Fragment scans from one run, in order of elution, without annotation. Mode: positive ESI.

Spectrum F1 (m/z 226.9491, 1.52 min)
strong (>30%): 158.9643
medium (5-30%): 95.0547 108.9864 127.0287 157.0704 158.9902 167.1540 223.2154 224.2375 225.1037

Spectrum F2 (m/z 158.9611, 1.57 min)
strong (>30%): 117.0554 130.0644 143.0723 144.0805
medium (5-30%): 103.0524 115.0539 116.0500 116.0561 118.0642 155.0605

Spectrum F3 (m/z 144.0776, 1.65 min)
strong (>30%): 115.0527 117.0567 144.0793
medium (5-30%): 103.0526 116.0591 118.0638 126.0450 127.0526 128.0482 142.0639

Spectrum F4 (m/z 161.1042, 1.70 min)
strong (>30%): 115.0526 143.0716 144.0797
medium (5-30%): 116.0552 117.0561 117.0677 127.0525 142.0637 145.0828 155.0597

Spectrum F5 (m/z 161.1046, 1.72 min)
strong (>30%): 115.0524 143.0716 144.0793
medium (5-30%): 116.0572 117.0570 117.0679 127.0526 145.0823 155.0591
weak (<5%): 142.0635

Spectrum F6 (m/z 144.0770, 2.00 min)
strong (>30%): 115.0526 117.0560 117.0666 144.0791
medium (5-30%): 103.0517 116.0576 127.0525 128.0484 142.0637
weak (<5%): 129.0546

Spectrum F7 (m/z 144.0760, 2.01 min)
strong (>30%): 115.0526 117.0560 117.0673 144.0793
medium (5-30%): 103.0522 116.0582 118.0622 127.0528 128.0490 142.0637

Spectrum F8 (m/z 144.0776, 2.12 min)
strong (>30%): 115.0527 117.0563 144.0792
medium (5-30%): 103.0526 116.0581 118.0624 127.0530 128.0489 142.0639
weak (<5%): 129.0544

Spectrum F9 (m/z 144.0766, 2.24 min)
strong (>30%): 115.0527 117.0559 117.0671 144.0793
medium (5-30%): 103.0523 116.0579 118.0618 127.0526 128.0489 142.0641

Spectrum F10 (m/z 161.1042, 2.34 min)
strong (>30%): 115.0526 143.0718 144.0794
medium (5-30%): 116.0580 117.0569 117.0678 127.0528 142.0640 145.0827 155.0593

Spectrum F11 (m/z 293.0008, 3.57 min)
strong (>30%): 120.0785 129.1007 157.0827 293.0030
medium (5-30%): 103.0519 119.0461 128.0684 130.0622 175.1194 199.1075

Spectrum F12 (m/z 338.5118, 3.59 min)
strong (>30%): 110.0695 129.1006 143.1168 244.1290
medium (5-30%): 120.0791 130.0488 147.0750 147.1106 233.1294 244.1657

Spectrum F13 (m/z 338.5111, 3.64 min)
strong (>30%): 143.1162 244.1288 244.1646
medium (5-30%): 110.0692 147.0746 171.1123 227.1020 233.1293 245.1314 261.1224

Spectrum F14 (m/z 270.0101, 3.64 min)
strong (>30%): 131.9921 185.9916 225.0144 253.0096
medium (5-30%): 133.9879 184.9835 186.9939 187.9868 192.0348 226.0164

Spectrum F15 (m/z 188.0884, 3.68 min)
strong (>30%): 96.9586 97.9672 98.9534 100.0732 100.9304 110.0573 118.9398 128.0695 128.9370 185.9933

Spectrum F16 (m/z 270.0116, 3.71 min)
strong (>30%): 131.9923 185.9914 225.0145 253.0093
medium (5-30%): 184.9833 186.9939 187.9865 192.0343 254.0115 255.0062

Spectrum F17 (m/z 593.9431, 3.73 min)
strong (>30%): 253.0094 297.9502 325.9474 509.9249 593.9461
medium (5-30%): 144.0778 173.1077 183.1491 324.9381 337.2197

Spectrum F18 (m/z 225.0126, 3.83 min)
strong (>30%): 154.0640 181.0759 199.0865
medium (5-30%): 103.0516 119.0474 121.0639 127.0521 131.9695 131.9927 182.0800

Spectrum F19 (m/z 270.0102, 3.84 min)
strong (>30%): 131.9924 185.9913 225.0151 253.0103
medium (5-30%): 184.9837 186.9939 187.9876 192.0356 226.0185
weak (<5%): 210.9987

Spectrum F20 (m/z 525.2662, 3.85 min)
strong (>30%): 217.1180 314.1709
medium (5-30%): 183.1491 211.1438 244.1293 253.0098 315.1739
weak (<5%): 126.0536 147.0756 218.1214

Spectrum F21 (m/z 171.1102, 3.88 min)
strong (>30%): 115.0528 144.0796 169.0752
medium (5-30%): 128.0494 130.0634 142.0628 143.0709 145.0826 154.0634 168.0694

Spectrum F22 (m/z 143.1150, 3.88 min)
strong (>30%): 103.0546 105.0438 115.0527 117.0559 117.0684 118.0604 119.0450 128.0478 129.0456
medium (5-30%): 130.0392

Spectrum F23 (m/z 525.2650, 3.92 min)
strong (>30%): 217.1182 314.1709
medium (5-30%): 183.1488 211.1437 315.1742
weak (<5%): 126.0537 195.1131 218.1204 244.1286 308.1982

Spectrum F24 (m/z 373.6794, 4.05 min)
strong (>30%): 147.1115 167.0814 195.0766 217.1324 244.1653
medium (5-30%): 120.0793 129.1008 130.0846 178.0491 264.1339

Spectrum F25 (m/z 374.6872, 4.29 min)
strong (>30%): 167.0813 185.0916 233.0951 244.1652
medium (5-30%): 129.1008 147.1117 215.0851 217.1331 245.1476 245.1681

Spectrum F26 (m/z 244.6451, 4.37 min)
strong (>30%): 120.0793 154.0724
medium (5-30%): 98.0581 121.0835 131.0481 148.0747 153.0646 155.0761 172.1119 217.1328

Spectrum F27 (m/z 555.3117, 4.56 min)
strong (>30%): 212.1027 229.1543 245.1128 553.3338
medium (5-30%): 183.1488 211.1436 230.1588 325.1867 343.1959 440.2510

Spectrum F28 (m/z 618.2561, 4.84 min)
strong (>30%): 217.1331 245.1286 360.1911
medium (5-30%): 213.1238 218.1353 244.1287 259.0746 341.1823 475.2010 503.1971

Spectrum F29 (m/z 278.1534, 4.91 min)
strong (>30%): 129.1008
medium (5-30%): 101.1055 130.1048 144.1005 161.1285 200.1385 205.1334 257.1971
weak (<5%): 111.0900 222.1601

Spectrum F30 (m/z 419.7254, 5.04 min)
strong (>30%): 230.1130
medium (5-30%): 155.0802 183.1491 213.0867 217.1333 231.1159 245.1277 337.2227 365.2173 399.2026

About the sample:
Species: Xenorhabdus
Acquired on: impact
Preparation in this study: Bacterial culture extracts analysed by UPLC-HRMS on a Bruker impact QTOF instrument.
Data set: Xenorhabdus Photorhabdus GoetheUni
Repository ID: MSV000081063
